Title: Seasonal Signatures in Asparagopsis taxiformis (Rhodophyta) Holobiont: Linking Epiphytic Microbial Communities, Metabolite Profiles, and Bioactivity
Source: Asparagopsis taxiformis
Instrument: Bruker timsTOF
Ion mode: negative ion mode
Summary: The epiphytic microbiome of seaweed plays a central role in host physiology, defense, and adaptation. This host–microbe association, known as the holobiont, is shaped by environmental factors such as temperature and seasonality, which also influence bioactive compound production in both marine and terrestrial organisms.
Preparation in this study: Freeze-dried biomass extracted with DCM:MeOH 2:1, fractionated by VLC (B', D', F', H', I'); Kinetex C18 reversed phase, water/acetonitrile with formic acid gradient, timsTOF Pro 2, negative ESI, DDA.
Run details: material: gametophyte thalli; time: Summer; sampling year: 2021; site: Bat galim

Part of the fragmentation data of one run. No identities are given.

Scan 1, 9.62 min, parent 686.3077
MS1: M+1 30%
126.904 <69.2>
264.992 <46.9>
312.290 <100.0>
313.297 <33.1>
476.274 <50.8>
477.279 <28.5>
535.356 <33.8>
641.571 <93.8>
642.586 <33.1>

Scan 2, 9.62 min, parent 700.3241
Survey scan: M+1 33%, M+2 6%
126.905 <9.7>
264.988 <7.9>
305.004 <7.5>
312.292 <100.0>
313.292 <12.4>
436.262 <6.7>
456.269 <11.9>
476.278 <27.8>
496.284 <10.0>
497.277 <7.8>
516.288 <26.2>
517.295 <7.1>
641.571 <40.6>
642.565 <7.9>

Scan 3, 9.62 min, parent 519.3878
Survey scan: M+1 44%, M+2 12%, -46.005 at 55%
473.388 <100.0>
474.389 <22.5>
475.375 <16.4>
475.386 <14.9>

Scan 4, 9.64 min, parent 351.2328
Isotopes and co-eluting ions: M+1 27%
143.052 <5.2>
305.200 <4.5>
331.270 <6.6>
351.233 <100.0>

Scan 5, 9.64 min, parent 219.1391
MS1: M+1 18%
154.945 <80.9>
219.141 <100.0>

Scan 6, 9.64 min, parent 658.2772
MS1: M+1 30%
227.203 <78.2>
351.234 <100.0>

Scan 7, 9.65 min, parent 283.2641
283.265 <100.0>

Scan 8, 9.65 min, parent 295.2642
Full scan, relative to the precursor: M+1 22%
295.267 <100.0>

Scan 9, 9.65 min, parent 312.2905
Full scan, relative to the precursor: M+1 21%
214.912 <72.6>
274.880 <100.0>

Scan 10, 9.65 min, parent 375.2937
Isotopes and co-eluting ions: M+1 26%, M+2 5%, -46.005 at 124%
187.730 <100.0>

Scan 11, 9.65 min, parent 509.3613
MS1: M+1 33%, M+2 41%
126.903 <100.0>

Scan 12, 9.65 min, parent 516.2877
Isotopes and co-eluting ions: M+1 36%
126.906 <75.0>
253.142 <100.0>
469.225 <75.0>

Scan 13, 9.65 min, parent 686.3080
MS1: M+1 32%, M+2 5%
312.290 <100.0>
313.289 <20.7>
343.024 <12.5>
476.279 <24.7>
496.278 <14.6>
496.289 <20.1>
641.570 <34.8>
642.575 <14.9>

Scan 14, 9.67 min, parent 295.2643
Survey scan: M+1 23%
223.161 <7.2>
295.266 <100.0>

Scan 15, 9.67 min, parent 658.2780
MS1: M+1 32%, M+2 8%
126.906 <100.0>
284.263 <69.2>

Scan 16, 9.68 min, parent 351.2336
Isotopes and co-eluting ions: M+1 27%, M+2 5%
219.080 <16.7>
255.233 <35.2>
289.168 <12.0>
351.233 <100.0>

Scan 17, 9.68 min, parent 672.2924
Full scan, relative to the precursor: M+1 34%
126.906 <35.5>
134.895 <25.0>
284.257 <100.0>
428.241 <24.3>
534.352 <32.2>

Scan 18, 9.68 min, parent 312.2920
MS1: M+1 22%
235.086 <100.0>

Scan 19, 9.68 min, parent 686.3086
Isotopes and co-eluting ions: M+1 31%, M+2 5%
126.905 <34.4>
264.988 <26.9>
305.002 <10.4>
312.290 <100.0>
313.294 <24.7>
476.278 <15.1>
497.273 <10.7>
516.285 <12.4>
559.242 <11.5>
641.565 <32.7>
641.576 <31.1>

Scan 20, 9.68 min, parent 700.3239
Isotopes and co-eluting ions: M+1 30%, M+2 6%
264.994 <8.3>
284.997 <4.7>
305.006 <5.9>
312.291 <100.0>
313.294 <14.7>
456.269 <10.8>
457.272 <6.8>
476.271 <12.1>
496.278 <15.3>
516.289 <13.4>
517.290 <7.1>
540.270 <5.2>
641.576 <28.2>
642.569 <6.0>

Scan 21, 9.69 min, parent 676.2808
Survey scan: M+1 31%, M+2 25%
126.906 <100.0>
617.486 <66.7>

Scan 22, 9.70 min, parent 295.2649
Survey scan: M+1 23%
295.265 <100.0>

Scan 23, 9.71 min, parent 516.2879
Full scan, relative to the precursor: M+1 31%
126.906 <95.7>
468.233 <100.0>

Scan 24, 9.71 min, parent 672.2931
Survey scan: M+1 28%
116.929 <21.7>
126.905 <18.9>
282.281 <38.2>
284.261 <100.0>
468.247 <30.2>
611.330 <21.7>

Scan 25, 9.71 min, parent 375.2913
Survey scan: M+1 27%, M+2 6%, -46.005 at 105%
162.843 <100.0>

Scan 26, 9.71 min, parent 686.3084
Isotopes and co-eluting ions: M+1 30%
126.904 <22.9>
312.289 <100.0>
313.294 <34.7>
325.012 <10.2>
457.276 <11.6>
476.275 <12.0>
477.278 <9.6>
497.282 <12.2>
516.287 <9.6>
517.291 <13.1>
540.270 <10.7>
641.550 <9.6>
641.571 <35.2>
642.569 <17.2>

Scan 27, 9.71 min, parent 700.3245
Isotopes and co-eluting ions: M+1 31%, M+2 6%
305.000 <8.7>
312.291 <100.0>
313.294 <27.9>
456.267 <9.7>
476.277 <17.6>
477.281 <9.1>
496.269 <5.1>
496.283 <12.6>
516.287 <9.5>
517.291 <6.0>
540.273 <5.2>
641.573 <30.1>
642.580 <8.7>

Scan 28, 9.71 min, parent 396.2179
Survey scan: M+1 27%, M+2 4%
351.232 <2.8>
366.212 <3.0>
394.364 <2.9>
396.218 <100.0>

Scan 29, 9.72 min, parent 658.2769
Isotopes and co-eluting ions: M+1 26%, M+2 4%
126.905 <100.0>
611.328 <50.6>

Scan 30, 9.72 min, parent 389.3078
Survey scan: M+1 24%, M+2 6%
329.285 <100.0>

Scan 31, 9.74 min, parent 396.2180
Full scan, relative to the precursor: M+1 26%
301.206 <2.4>
351.195 <2.3>
366.223 <2.0>
396.217 <100.0>

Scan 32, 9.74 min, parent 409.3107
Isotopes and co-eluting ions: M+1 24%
351.224 <12.5>
409.312 <100.0>

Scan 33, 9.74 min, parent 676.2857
101.059 <68.5>
126.904 <100.0>

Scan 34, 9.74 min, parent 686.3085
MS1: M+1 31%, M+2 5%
126.904 <23.4>
284.998 <21.4>
312.291 <100.0>
313.294 <31.3>
456.264 <10.2>
456.272 <10.4>
476.278 <28.2>
496.278 <23.9>
641.572 <19.8>
642.572 <15.5>

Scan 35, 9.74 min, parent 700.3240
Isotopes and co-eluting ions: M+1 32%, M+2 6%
126.905 <6.4>
305.001 <8.2>
312.290 <100.0>
313.295 <16.8>
456.268 <13.1>
476.274 <11.5>
496.281 <16.0>
516.287 <8.6>
641.574 <30.0>
642.575 <5.1>

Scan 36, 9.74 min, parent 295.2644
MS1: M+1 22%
295.264 <100.0>

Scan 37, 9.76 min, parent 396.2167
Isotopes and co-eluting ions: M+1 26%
329.281 <4.6>
351.229 <6.6>
396.217 <100.0>

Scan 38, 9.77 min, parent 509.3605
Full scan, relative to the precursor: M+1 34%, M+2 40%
363.180 <100.0>

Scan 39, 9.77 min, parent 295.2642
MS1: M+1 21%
227.152 <4.0>
295.264 <100.0>

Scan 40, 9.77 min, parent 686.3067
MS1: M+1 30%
126.904 <16.8>
284.999 <13.5>
305.003 <21.1>
312.291 <100.0>
313.290 <18.1>
313.295 <21.4>
476.277 <24.0>
641.572 <75.0>
642.572 <15.1>

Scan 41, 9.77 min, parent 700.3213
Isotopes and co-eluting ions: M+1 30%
305.001 <9.1>
312.290 <100.0>
313.294 <26.9>
314.295 <5.2>
436.261 <4.0>
456.264 <6.8>
457.272 <5.2>
476.277 <18.6>
477.278 <8.3>
496.278 <14.0>
516.289 <14.8>
540.275 <6.6>
641.573 <32.5>
642.574 <10.4>

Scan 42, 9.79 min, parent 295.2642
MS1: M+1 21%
219.083 <2.6>
295.265 <100.0>

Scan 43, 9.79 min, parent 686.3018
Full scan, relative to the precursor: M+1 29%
126.905 <68.0>
134.896 <23.3>
284.989 <19.9>
312.289 <100.0>
313.292 <33.0>
329.294 <19.4>
456.271 <19.4>
496.286 <25.7>
638.540 <19.4>
641.568 <78.2>
642.585 <19.9>

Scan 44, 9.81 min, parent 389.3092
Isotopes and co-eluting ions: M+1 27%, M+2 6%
295.264 <100.0>

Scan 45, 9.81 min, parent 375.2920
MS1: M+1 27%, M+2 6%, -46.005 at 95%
281.247 <100.0>

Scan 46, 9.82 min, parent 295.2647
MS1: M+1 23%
295.264 <100.0>

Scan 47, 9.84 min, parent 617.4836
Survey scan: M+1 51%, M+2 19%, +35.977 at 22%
126.906 <24.7>
363.185 <100.0>
364.185 <26.3>
531.375 <79.3>
532.362 <15.9>
532.369 <15.9>
601.455 <74.1>
602.455 <64.2>
603.446 <20.7>

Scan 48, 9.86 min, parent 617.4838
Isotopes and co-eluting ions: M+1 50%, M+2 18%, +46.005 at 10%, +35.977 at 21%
126.904 <20.3>
363.182 <100.0>
531.372 <77.4>
532.376 <20.6>
601.452 <97.0>
602.449 <28.2>
617.479 <49.2>

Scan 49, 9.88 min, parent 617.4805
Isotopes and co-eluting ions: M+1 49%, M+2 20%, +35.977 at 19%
363.185 <90.8>
364.193 <21.2>
365.181 <15.4>
531.369 <79.2>
532.378 <26.1>
533.374 <38.1>
601.451 <100.0>
602.452 <50.8>
603.452 <31.9>
617.478 <47.3>

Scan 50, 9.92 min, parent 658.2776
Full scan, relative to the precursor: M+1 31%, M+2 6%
284.256 <85.3>
284.277 <100.0>
313.290 <54.4>
320.997 <54.4>
593.325 <88.2>
612.333 <64.7>

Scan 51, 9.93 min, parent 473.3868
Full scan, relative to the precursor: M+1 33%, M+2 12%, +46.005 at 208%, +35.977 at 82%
219.087 <20.6>
351.846 <22.3>
457.356 <33.1>
473.386 <100.0>

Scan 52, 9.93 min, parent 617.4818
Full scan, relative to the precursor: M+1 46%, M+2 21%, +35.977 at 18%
126.905 <20.9>
363.189 <61.2>
364.185 <32.1>
531.374 <66.2>
532.373 <26.0>
573.620 <10.6>
601.448 <100.0>
602.450 <21.5>
603.445 <18.2>
617.489 <33.0>

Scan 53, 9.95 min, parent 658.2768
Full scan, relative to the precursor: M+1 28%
126.907 <34.9>
284.259 <100.0>
285.260 <37.7>
611.323 <46.2>

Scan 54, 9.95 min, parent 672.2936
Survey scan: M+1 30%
116.928 <28.4>
126.905 <25.1>
282.281 <22.5>
284.259 <100.0>
285.001 <19.6>
469.256 <19.2>

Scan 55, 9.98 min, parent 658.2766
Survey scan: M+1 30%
126.908 <51.7>
284.261 <43.8>
312.290 <100.0>
611.331 <51.7>

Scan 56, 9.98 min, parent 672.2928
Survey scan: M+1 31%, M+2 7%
116.930 <25.1>
126.904 <35.7>
242.996 <19.6>
284.264 <100.0>
285.264 <20.6>
448.247 <39.7>
488.260 <22.1>
489.264 <19.6>

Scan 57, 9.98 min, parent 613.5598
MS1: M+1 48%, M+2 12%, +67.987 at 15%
283.264 <100.0>
284.268 <16.2>

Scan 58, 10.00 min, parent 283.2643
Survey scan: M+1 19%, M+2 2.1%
265.251 <0.9>
283.264 <100.0>

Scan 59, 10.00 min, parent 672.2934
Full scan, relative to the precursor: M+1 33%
126.907 <17.7>
239.072 <18.5>
284.258 <100.0>
428.239 <28.4>
448.227 <18.9>
448.241 <20.6>
468.247 <20.6>

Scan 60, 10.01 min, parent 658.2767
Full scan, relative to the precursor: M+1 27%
284.259 <100.0>
284.266 <51.4>
312.292 <56.7>
448.238 <56.7>
468.247 <54.1>

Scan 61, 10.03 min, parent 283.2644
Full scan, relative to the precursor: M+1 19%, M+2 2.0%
200.770 <0.8>
283.264 <100.0>

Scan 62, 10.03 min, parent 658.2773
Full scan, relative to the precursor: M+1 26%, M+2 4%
126.905 <87.0>
284.261 <100.0>
488.259 <82.6>
612.328 <84.8>

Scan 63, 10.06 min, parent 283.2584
176.944 <100.0>
221.071 <94.8>

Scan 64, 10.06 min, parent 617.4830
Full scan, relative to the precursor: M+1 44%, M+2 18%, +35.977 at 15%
283.266 <16.9>
285.271 <16.3>
362.975 <11.9>
363.185 <77.1>
363.416 <12.9>
364.188 <18.2>
531.372 <79.9>
532.372 <24.8>
601.451 <100.0>
602.446 <36.7>
617.485 <33.9>

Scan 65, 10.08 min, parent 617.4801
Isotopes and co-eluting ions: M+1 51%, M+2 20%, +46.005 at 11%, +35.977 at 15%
363.187 <87.4>
364.180 <17.2>
364.191 <13.5>
365.180 <14.2>
531.373 <100.0>
531.397 <11.1>
532.373 <68.1>
533.358 <10.6>
601.449 <92.9>
602.447 <33.3>
603.448 <12.4>
617.475 <36.4>

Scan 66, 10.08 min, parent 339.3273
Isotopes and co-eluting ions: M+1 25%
339.326 <100.0>

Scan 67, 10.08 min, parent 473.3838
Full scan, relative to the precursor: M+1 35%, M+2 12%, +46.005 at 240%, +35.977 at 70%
219.089 <26.1>
457.354 <45.1>
473.382 <100.0>

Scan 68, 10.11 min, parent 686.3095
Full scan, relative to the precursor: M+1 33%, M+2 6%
126.905 <100.0>
312.291 <85.3>
476.276 <29.9>
641.574 <74.6>

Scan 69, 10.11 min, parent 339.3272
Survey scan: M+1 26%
339.326 <100.0>

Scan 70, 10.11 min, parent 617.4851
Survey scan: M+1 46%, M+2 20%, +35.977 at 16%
284.266 <15.7>
324.254 <14.1>
353.801 <13.8>
363.184 <93.1>
364.187 <44.9>
531.248 <12.1>
531.371 <81.0>
532.373 <37.1>
533.375 <14.4>
601.449 <100.0>
602.453 <55.8>
603.455 <21.0>
617.482 <42.0>

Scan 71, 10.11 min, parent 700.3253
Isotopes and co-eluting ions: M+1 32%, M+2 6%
283.269 <7.6>
312.291 <96.5>
313.293 <26.2>
348.005 <7.3>
426.274 <8.0>
456.275 <9.6>
476.278 <19.8>
496.289 <23.3>
516.287 <17.8>
641.573 <100.0>
642.574 <28.7>

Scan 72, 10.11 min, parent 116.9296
100.926 <100.0>
116.928 <98.1>

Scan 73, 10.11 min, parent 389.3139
329.287 <100.0>

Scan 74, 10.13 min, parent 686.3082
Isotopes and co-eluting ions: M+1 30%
126.906 <15.5>
312.292 <100.0>
313.289 <18.6>
456.263 <22.4>
476.273 <32.1>
477.277 <14.1>
496.264 <19.7>
496.282 <47.6>
497.280 <17.6>
516.284 <20.0>
641.573 <93.5>
642.570 <18.3>

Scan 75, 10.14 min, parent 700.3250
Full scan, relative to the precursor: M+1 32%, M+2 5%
126.904 <15.4>
312.291 <100.0>
313.294 <35.6>
367.359 <7.5>
456.269 <8.4>
476.281 <13.0>
496.283 <22.7>
497.276 <5.7>
516.269 <5.9>
516.291 <8.9>
517.283 <7.7>
641.574 <65.7>
642.574 <20.0>

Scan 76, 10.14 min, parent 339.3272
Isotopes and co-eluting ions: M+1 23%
339.328 <100.0>

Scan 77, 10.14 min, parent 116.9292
100.925 <42.3>
116.929 <100.0>

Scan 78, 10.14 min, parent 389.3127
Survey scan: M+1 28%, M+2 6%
329.284 <100.0>

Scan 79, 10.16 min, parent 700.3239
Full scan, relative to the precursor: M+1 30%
126.906 <17.0>
264.991 <7.8>
312.292 <100.0>
313.293 <18.1>
456.254 <4.0>
476.278 <18.5>
477.277 <4.4>
496.281 <8.0>
497.286 <4.2>
516.287 <8.4>
517.295 <8.3>
540.279 <6.7>
641.572 <42.9>
642.574 <14.4>

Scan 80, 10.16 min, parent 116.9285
100.925 <87.8>
116.928 <100.0>

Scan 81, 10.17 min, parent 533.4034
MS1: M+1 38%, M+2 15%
126.905 <20.2>
473.383 <100.0>
474.389 <38.3>
475.381 <7.1>

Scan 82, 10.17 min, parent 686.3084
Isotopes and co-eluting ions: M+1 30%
271.229 <15.6>
312.293 <100.0>
313.296 <52.9>
391.024 <19.5>
456.265 <19.5>
476.271 <30.7>
477.280 <19.8>
516.292 <23.0>
641.570 <86.8>

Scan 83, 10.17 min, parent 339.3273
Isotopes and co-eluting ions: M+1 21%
339.327 <100.0>

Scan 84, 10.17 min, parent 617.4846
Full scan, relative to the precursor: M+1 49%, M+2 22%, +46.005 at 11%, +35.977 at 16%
193.007 <9.4>
283.264 <9.6>
324.250 <9.9>
363.187 <51.7>
364.183 <20.5>
365.185 <10.1>
531.372 <67.4>
532.380 <28.1>
601.450 <100.0>
602.456 <18.5>
617.484 <29.2>

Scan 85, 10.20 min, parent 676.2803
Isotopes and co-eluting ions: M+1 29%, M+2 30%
126.906 <100.0>

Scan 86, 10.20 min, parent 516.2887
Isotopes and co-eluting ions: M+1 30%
477.272 <100.0>

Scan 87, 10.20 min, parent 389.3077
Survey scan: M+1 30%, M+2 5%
329.287 <100.0>

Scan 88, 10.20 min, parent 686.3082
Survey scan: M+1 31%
116.930 <13.0>
126.904 <17.3>
242.993 <12.3>
312.291 <100.0>
313.298 <24.3>
476.271 <15.0>
496.285 <27.7>
516.288 <14.3>
517.289 <12.3>
550.025 <14.0>
641.576 <73.3>
642.572 <30.7>

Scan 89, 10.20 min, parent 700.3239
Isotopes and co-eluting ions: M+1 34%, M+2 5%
126.906 <5.4>
264.989 <7.4>
284.997 <5.1>
312.291 <100.0>
313.295 <12.6>
456.271 <7.2>
476.272 <15.6>
477.282 <9.1>
496.282 <18.2>
516.290 <8.5>
540.271 <6.7>
641.573 <40.0>
642.577 <19.4>

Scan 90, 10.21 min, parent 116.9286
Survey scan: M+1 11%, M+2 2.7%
116.929 <100.0>

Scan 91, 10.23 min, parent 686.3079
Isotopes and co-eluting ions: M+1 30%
126.905 <13.1>
134.895 <13.6>
305.004 <10.7>
312.291 <100.0>
313.293 <24.1>
436.257 <12.9>
456.272 <12.2>
476.278 <13.1>
477.277 <10.5>
496.274 <16.1>
540.274 <12.2>
641.572 <64.5>
642.577 <18.5>
